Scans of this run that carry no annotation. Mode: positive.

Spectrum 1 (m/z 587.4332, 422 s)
133.084:34
177.114:40
249.154:32
311.258:34
352.249:38
480.802:30
578.911:100
579.419:60
579.913:68
581.884:35

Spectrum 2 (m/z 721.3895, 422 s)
227.152:26
227.248:27
239.085:37
264.157:28
311.290:39
365.137:35
367.043:31
601.426:100
602.432:50
621.445:41

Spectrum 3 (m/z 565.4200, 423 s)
102.066:27
133.087:63
514.383:30
516.853:20
556.898:100
557.400:44
557.901:30
559.374:25
559.870:53
563.383:20

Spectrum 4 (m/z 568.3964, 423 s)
124.083:12
221.137:16
556.897:34
557.396:13
559.373:12
559.885:10
565.409:63
565.913:100
566.416:37
568.393:65

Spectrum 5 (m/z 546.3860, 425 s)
133.087:42
497.317:16
534.884:39
535.386:20
535.883:14
537.365:20
537.861:19
543.397:100
543.900:96
544.399:37

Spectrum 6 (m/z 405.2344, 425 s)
123.115:8
139.121:8
144.077:9
307.876:10
325.271:100
326.275:25
365.130:9

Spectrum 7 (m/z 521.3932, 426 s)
133.085:17
177.112:10
221.139:10
414.763:8
512.872:100
513.370:36
513.875:19
514.380:8
515.352:41
515.851:19

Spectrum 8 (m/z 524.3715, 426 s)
177.112:18
377.213:18
512.873:30
513.372:49
513.879:36
515.348:40
515.857:20
521.383:92
521.886:100
522.388:51

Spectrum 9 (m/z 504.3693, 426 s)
421.192:29
423.200:12
493.338:53
493.845:18
494.335:18
494.848:15
501.314:14
501.850:100
502.348:52
502.856:18

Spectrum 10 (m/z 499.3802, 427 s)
177.113:15
254.148:11
393.254:10
421.188:10
490.859:100
491.359:63
491.860:25
493.340:38
493.839:28
497.358:18

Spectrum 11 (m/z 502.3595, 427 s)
133.085:23
490.857:68
491.361:63
493.338:46
493.838:26
499.372:67
499.871:51
500.326:21
500.375:45
502.353:100

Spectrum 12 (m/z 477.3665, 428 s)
133.087:14
155.097:6
362.221:14
370.742:9
373.212:12
468.845:100
469.346:67
469.846:16
471.321:47
471.825:18

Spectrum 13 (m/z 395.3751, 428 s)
95.088:55
119.087:52
123.115:66
129.073:84
131.085:59
145.103:97
147.113:67
157.103:64
159.116:100
161.131:66

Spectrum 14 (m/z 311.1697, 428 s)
117.069:16
118.085:12
135.045:100
136.046:13
146.069:17
161.098:87
162.100:23
177.056:38
255.102:12
309.131:12

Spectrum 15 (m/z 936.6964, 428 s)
123.080:4
171.138:5
177.115:4
617.591:4
672.986:5
681.471:6
697.891:4
875.639:6
919.660:9
936.685:100

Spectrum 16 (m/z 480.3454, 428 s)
362.222:25
468.846:96
469.348:71
469.848:24
471.324:100
471.825:50
472.327:31
477.359:44
477.862:66
480.340:80

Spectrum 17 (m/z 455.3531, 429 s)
133.087:7
177.114:7
351.201:17
438.320:11
446.832:100
447.333:58
447.835:11
448.339:9
449.308:68
449.810:26

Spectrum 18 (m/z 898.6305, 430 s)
171.135:34
177.093:34
178.044:40
227.122:38
239.143:57
255.140:43
894.648:100
895.053:36
895.541:41
895.673:52

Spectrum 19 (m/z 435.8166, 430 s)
133.086:20
329.190:26
421.362:13
424.819:26
425.318:27
427.298:100
427.796:46
428.297:32
428.797:13
433.322:16

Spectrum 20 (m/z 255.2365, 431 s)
109.102:25
123.118:31
135.117:50
139.113:49
149.132:55
153.128:43
163.149:30
167.143:40
219.210:100
237.222:72

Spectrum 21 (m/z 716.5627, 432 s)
115.111:45
133.088:39
173.155:45
221.134:17
233.182:24
265.165:30
285.281:41
699.525:100
700.529:64
713.376:18

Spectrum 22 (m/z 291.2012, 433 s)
118.041:12
119.046:4
133.065:28
134.067:4
151.112:5
161.061:100
162.065:9
179.071:57
180.075:19
289.215:4

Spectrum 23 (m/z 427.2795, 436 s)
89.058:9
133.084:30
134.876:8
151.098:77
152.098:10
153.103:11
347.316:100
348.323:26
363.320:9
409.348:9

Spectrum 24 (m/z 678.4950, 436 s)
170.089:20
291.787:18
311.293:40
337.105:40
365.136:100
366.138:36
488.802:19
674.522:20
675.532:40
676.479:27

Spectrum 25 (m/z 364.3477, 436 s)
133.088:32
151.094:100
205.079:32
250.090:51
293.869:29
297.177:38
347.311:88

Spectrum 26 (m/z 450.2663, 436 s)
125.102:5
143.112:4
239.149:15
369.298:100
370.299:16

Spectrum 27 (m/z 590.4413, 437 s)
133.085:10
168.108:7
199.123:7
233.085:10
284.268:9
431.406:6
449.254:12
571.448:8
587.489:14
590.433:100

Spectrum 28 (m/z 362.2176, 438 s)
105.034:38
163.076:70
164.078:16
177.070:17
203.074:34
204.081:26
232.075:66
233.078:15
250.086:100
251.089:23

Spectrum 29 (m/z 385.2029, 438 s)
97.970:21
167.074:22
265.183:22
272.070:100
273.064:58
290.085:22
296.201:30
337.116:23
355.189:24
383.279:73

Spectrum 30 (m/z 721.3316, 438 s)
171.138:36
177.089:87
199.174:34
222.131:39
318.246:34
333.687:34
358.256:36
365.139:100
490.354:34
718.911:36

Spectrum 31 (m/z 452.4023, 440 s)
133.086:24
177.112:15
195.125:5
197.224:5
239.148:45
240.148:5
285.279:9
329.304:5
435.369:100
436.372:30

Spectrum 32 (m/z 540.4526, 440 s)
133.085:10
177.115:14
221.137:20
283.263:29
327.199:12
329.304:11
413.324:11
523.422:100
524.427:31
540.449:46

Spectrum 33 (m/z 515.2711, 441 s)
99.045:21
114.075:20
233.786:24
283.262:98
382.717:25
397.272:25
398.280:24
436.399:30
475.084:25
513.351:100

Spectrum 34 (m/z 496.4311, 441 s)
133.087:27
283.175:35
283.264:29
284.266:12
413.322:45
414.326:31
415.328:20
479.393:100
480.399:32
481.395:15

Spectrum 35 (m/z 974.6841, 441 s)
104.074:8
127.075:8
221.131:7
283.264:100
284.265:24
413.323:8
509.145:7
515.264:32
517.273:8
971.470:7

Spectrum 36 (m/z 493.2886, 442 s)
109.102:8
146.916:6
203.181:6
283.267:9
393.347:8
413.324:100
414.324:21
415.320:11
461.358:7
479.386:9

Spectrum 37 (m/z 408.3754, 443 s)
133.086:27
134.090:12
151.095:18
155.184:12
177.111:26
195.122:55
196.127:17
286.280:10
391.342:100
392.348:29

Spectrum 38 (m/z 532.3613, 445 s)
119.085:23
133.063:12
133.084:15
233.084:10
329.292:13
435.368:100
436.368:28
452.396:40
453.398:11
529.340:16

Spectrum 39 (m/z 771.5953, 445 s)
115.112:34
117.091:11
173.154:100
174.157:10
175.134:13
231.195:44
232.199:8
233.174:13
289.236:12
347.279:6

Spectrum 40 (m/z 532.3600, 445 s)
119.087:9
133.085:9
310.291:5
435.368:100
436.371:31
437.383:8
452.396:33
453.401:8
454.401:5
471.189:5

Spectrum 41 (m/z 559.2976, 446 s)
309.282:15
311.224:9
337.124:9
435.377:13
439.337:16
464.329:9
479.338:12
480.427:13
556.266:10
559.290:100

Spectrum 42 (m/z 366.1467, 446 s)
125.133:92
129.992:83
136.993:100
243.097:88
243.131:96

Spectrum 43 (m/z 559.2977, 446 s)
95.983:45
142.938:76
221.135:49
309.279:100
436.767:47
455.335:49
480.423:78
481.432:64
540.283:47
557.381:71

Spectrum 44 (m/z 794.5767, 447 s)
173.152:5
251.182:3
283.263:3
366.137:4
553.285:3
559.290:4
790.623:5
791.622:5
792.613:3
794.569:100

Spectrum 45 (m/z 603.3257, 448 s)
142.937:65
147.114:78
151.034:80
243.147:67
276.162:65
325.214:78
483.357:100
494.855:67
499.357:72
524.453:80

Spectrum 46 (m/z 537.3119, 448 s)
173.028:9
195.171:9
221.143:13
238.135:9
291.712:9
309.279:28
457.351:100
458.353:28
459.275:10
535.321:14

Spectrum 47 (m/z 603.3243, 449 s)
239.086:52
365.139:46
483.365:100
499.369:45
523.356:40
524.368:37
525.448:37
600.848:35
601.279:46
601.418:42

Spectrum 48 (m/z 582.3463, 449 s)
287.190:5
303.250:5
309.275:5
318.253:4
501.375:100
502.378:25
503.386:10
505.379:5
506.389:5
561.381:4

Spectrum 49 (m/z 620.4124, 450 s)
133.089:10
285.281:11
291.155:9
326.157:9
523.419:39
524.429:22
540.446:100
541.451:28
545.398:23
611.175:9

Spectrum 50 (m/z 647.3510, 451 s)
117.091:14
142.937:14
221.079:15
243.120:15
265.101:21
309.130:15
337.105:32
527.391:100
528.394:55
543.388:20

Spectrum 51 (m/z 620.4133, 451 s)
179.130:6
327.202:9
420.876:7
523.421:28
524.417:6
540.446:100
541.451:29
542.451:15
545.397:26
570.396:6

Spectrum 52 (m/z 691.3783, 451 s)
139.055:27
239.081:35
287.150:30
331.160:21
402.969:22
483.366:27
571.419:100
572.421:60
645.423:22
688.466:22

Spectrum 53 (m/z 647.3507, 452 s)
142.938:28
237.067:17
239.086:36
243.120:24
309.131:15
337.103:30
527.390:100
528.395:26
543.386:19
567.452:24

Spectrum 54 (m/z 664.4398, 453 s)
221.131:6
291.204:6
337.105:11
567.444:28
568.448:7
569.446:9
584.474:100
585.472:45
586.469:12
589.429:24

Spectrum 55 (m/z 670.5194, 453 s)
262.196:10
283.263:57
284.264:23
365.130:7
459.373:8
589.427:100
590.432:31
591.424:11
653.485:24
654.491:9

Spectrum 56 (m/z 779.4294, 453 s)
109.100:6
265.199:6
336.759:7
438.310:7
535.321:6
659.470:33
660.469:9
661.485:8
679.484:9
779.420:100

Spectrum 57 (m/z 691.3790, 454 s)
239.086:23
283.110:21
287.150:15
370.989:12
571.419:100
572.415:21
611.472:17
680.966:12
681.472:13
689.487:19

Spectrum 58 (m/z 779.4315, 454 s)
153.125:10
300.187:11
309.279:12
659.472:100
660.478:39
661.471:18
677.491:10
678.486:35
679.488:17
701.551:12

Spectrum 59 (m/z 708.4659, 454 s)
340.931:11
365.135:55
366.142:16
416.247:11
611.471:13
628.500:100
629.502:53
630.502:19
633.459:18
708.468:11

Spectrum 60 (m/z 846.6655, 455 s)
115.113:42
173.154:100
174.161:31
231.198:48
289.238:49
721.509:36
779.413:30
780.426:42
830.623:32
844.593:40

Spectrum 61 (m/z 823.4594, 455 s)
265.164:17
365.137:18
513.343:20
615.448:17
703.499:100
704.503:51
722.512:38
723.510:43
735.393:50
744.565:16

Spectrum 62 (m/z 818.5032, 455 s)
381.295:4
703.500:11
718.552:5
721.509:100
722.509:49
723.515:10

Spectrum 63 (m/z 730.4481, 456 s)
199.123:5
243.140:5
337.108:5
571.423:7
615.441:9
633.455:100
634.460:38
635.466:13
636.453:11
727.437:6

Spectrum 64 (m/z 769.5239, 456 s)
166.124:7
179.106:7
243.094:5
434.700:6
582.534:6
672.525:100
673.530:26
674.522:7
677.483:65
693.449:5

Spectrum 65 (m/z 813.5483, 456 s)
133.087:10
309.281:17
311.295:5
606.270:6
716.553:100
717.557:32
718.552:7
721.507:78
722.509:12
797.517:6

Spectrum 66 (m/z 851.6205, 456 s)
174.156:16
231.193:10
232.200:10
313.202:11
441.224:9
447.303:9
830.621:14
847.655:100
848.654:55
849.658:16

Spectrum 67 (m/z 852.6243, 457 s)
115.107:18
314.210:27
331.222:17
389.241:19
760.581:56
832.645:16
848.652:100
849.508:16
849.667:47
850.669:29

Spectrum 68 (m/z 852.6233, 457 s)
231.199:34
295.189:22
313.205:21
369.267:24
760.573:34
848.662:90
849.440:22
849.653:100
850.062:22
850.667:25

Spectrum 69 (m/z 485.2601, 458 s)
115.913:84
142.941:94
144.110:81
158.108:71
175.132:74
231.125:100
438.789:71
441.216:87
482.368:90
483.270:81

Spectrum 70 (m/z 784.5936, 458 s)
133.083:15
309.279:100
310.283:42
311.292:27
441.230:15
691.472:20
767.549:60
781.426:20
782.539:18
783.010:15

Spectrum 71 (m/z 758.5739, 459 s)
171.119:52
173.152:75
270.712:52
289.238:46
314.219:62
337.103:65
365.134:100
443.369:46
504.222:58
557.263:46

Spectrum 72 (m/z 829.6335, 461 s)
115.112:22
159.137:22
173.154:100
174.157:16
231.196:51
289.236:16
290.236:19
309.278:12
347.281:16
367.279:11

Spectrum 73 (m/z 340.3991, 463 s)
114.969:21
133.104:20
160.973:21
163.076:90
207.016:19
249.148:33
284.296:38
289.161:20
321.207:18
338.107:100

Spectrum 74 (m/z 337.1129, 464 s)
107.071:84
113.973:84
135.080:92
138.980:84
146.998:92
241.074:96
251.091:100
256.084:96
318.309:100
319.222:92

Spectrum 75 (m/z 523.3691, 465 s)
127.111:21
133.093:27
175.130:21
236.163:21
259.249:22
309.281:37
489.361:28
521.215:100
521.360:29
521.465:22

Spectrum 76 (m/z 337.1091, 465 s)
97.104:4
185.129:4
271.088:5
273.102:4
285.266:4
335.222:4
337.107:100

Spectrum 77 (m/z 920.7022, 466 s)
247.933:53
250.911:36
321.931:50
433.946:39
453.950:36
545.956:30
565.961:58
657.973:27
677.975:85
789.991:100

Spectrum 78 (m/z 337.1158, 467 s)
151.095:56
301.215:61
335.186:100

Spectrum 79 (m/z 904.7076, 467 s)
117.089:57
173.157:98
227.209:57
231.196:100
269.053:52
289.246:57
325.196:59
419.792:59
453.359:62
635.932:62

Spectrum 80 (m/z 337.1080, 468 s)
109.096:2
146.988:2
317.165:2
321.211:2
335.216:2
337.106:100

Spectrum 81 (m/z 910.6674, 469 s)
133.086:7
203.107:4
231.206:3
502.834:4
621.433:4
905.694:4
906.698:20
907.712:11
908.709:4
910.654:100

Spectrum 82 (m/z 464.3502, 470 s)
115.112:17
117.089:22
173.153:39
185.133:16
231.197:11
243.178:15
383.313:100
384.319:21
385.319:17
429.281:13

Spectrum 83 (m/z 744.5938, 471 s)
133.085:47
173.155:49
177.117:34
233.180:33
311.293:26
357.346:37
503.305:49
595.490:28
727.558:93
728.560:100

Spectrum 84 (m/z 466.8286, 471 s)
173.152:88
231.195:46
243.178:60
302.226:46
384.321:60
455.329:93
455.833:100
456.333:50
463.840:70
464.342:67

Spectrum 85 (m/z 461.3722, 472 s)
115.114:29
173.153:61
214.155:31
243.178:43
383.312:65
452.849:100
453.354:26
453.848:35
455.328:62
455.825:67

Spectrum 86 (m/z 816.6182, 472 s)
115.117:62
173.155:57
231.189:71
296.188:62
498.364:55
717.529:57
750.548:74
767.410:62
775.551:64
814.603:100

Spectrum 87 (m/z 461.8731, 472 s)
173.154:62
214.160:22
243.176:31
272.196:28
383.314:85
452.851:52
453.351:38
455.329:100
455.829:56
456.334:24

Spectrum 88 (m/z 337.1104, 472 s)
219.137:4
303.313:5
337.107:100

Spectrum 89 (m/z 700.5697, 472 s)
133.086:16
177.112:15
221.141:13
247.972:10
270.303:10
337.104:15
459.279:12
683.530:100
684.532:35
686.545:10

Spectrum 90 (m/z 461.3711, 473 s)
115.111:70
173.154:61
214.158:23
301.216:25
383.313:27
452.850:78
453.349:48
453.853:30
455.326:100
455.830:39

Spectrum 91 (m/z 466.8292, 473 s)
173.155:100
185.133:51
214.155:43
243.176:46
384.311:40
455.331:45
455.829:61
463.830:60
464.333:35
464.344:38

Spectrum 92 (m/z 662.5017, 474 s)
107.967:40
145.102:33
145.122:100
186.126:36
217.180:61
254.213:36
289.235:43
324.698:34
332.935:34
659.529:48

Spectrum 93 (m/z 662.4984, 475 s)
145.124:17
175.128:10
193.206:12
217.183:15
233.177:10
262.193:11
328.755:15
365.130:13
656.455:10
662.489:100

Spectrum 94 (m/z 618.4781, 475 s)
101.062:47
137.111:64
141.109:49
273.195:70
455.231:47
567.398:64
598.478:47
615.523:100
615.611:47
616.948:55

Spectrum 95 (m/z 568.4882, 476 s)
133.088:14
177.112:35
221.139:18
309.189:12
311.295:15
327.199:31
328.209:18
551.452:100
552.455:66
566.464:17

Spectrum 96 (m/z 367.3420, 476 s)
133.099:6
141.076:6
147.116:7
159.118:8
227.178:8
235.241:9
247.236:8
287.271:6
365.136:100
367.339:53

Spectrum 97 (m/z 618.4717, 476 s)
112.086:14
151.117:12
239.081:14
280.178:12
366.978:13
427.324:14
561.353:14
604.230:12
614.526:13
618.464:100

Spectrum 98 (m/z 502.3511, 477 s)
175.101:6
195.121:14
222.125:6
232.930:6
310.309:6
405.356:100
406.362:24
447.797:6
456.365:7
499.398:7

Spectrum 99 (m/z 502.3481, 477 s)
135.112:6
195.124:22
198.129:6
299.298:5
309.270:5
365.136:6
405.357:100
406.365:40
422.388:9
483.406:6

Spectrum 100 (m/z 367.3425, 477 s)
109.102:6
119.087:6
133.103:7
145.098:11
147.119:9
173.133:6
187.147:7
247.244:11
365.137:100
367.337:31

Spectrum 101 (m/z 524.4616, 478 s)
133.088:31
177.116:9
283.174:43
284.180:10
313.312:19
314.318:10
443.318:10
507.425:100
508.428:41
521.210:13

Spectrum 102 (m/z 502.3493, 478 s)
133.088:4
195.125:13
299.294:7
405.357:100
406.361:31
407.365:12
422.384:6
427.336:5
456.773:4
465.358:5

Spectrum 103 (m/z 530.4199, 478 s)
105.031:79
135.121:79
142.948:86
215.182:82
223.167:79
227.134:75
249.126:79
269.245:79
450.417:100
511.399:82

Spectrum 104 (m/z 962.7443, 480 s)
217.181:50
227.202:71
231.196:74
311.296:100
312.308:64
529.287:45
922.005:43
945.735:47
956.646:50
960.676:52

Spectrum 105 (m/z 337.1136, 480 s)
202.091:100
298.206:91

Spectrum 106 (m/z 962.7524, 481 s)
115.112:74
173.155:100
231.197:90
289.233:60
311.295:89
623.334:56
791.068:42
945.702:60
959.732:45
960.687:79

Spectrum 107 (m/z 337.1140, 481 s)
107.967:74
170.971:89
182.096:81
204.930:78
308.246:70
319.297:100
335.192:93
335.221:52

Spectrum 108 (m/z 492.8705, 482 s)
117.092:19
173.153:62
214.156:22
231.195:33
481.873:49
482.374:34
484.348:100
484.851:55
490.383:25
490.887:27

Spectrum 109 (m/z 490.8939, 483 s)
115.112:19
117.092:18
173.154:48
214.156:16
231.198:15
481.873:100
482.373:37
482.875:18
484.349:53
484.852:23

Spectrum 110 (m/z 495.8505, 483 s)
173.154:39
214.156:26
243.177:27
484.349:71
484.854:50
485.350:23
492.865:78
493.363:71
493.868:36
495.843:100

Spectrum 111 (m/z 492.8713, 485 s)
115.112:35
173.154:100
231.196:24
243.175:38
481.871:65
482.375:38
484.349:96
484.850:47
490.384:28
490.888:28

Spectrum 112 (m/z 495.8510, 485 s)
173.156:31
214.155:34
243.175:38
301.218:21
301.721:25
484.348:74
484.851:96
492.861:100
493.361:81
493.867:26

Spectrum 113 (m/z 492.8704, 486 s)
173.154:56
214.155:26
231.197:24
243.176:27
481.872:64
482.373:49
484.350:99
484.850:35
490.385:28
492.864:100

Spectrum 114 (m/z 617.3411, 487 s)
107.085:60
142.938:95
239.090:79
450.274:63
497.374:72
498.385:72
513.367:79
538.464:100
539.463:72
614.425:60

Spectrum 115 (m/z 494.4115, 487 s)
115.114:50
117.090:33
157.103:36
173.155:100
185.135:69
214.154:50
231.198:57
239.145:35
449.383:41
494.410:42

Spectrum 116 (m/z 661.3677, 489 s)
219.175:22
237.071:28
274.177:25
287.141:26
371.219:22
426.273:26
541.406:100
542.410:47
557.413:23
581.404:28

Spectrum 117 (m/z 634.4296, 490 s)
141.115:9
142.115:9
251.132:8
327.197:12
463.811:10
537.432:20
554.461:100
555.461:26
556.454:14
559.420:23

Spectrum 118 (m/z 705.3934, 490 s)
133.084:27
258.120:23
265.147:23
365.138:100
365.217:26
433.209:23
585.433:23
625.432:24
696.027:23
703.503:43

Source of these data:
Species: Homo sapiens
Instrument: maXis
Preparation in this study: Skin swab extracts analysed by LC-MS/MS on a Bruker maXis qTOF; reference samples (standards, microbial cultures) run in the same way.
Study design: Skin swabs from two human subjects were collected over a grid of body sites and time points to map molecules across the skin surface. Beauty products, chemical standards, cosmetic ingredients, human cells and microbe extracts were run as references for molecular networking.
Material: skin swab
Dataset: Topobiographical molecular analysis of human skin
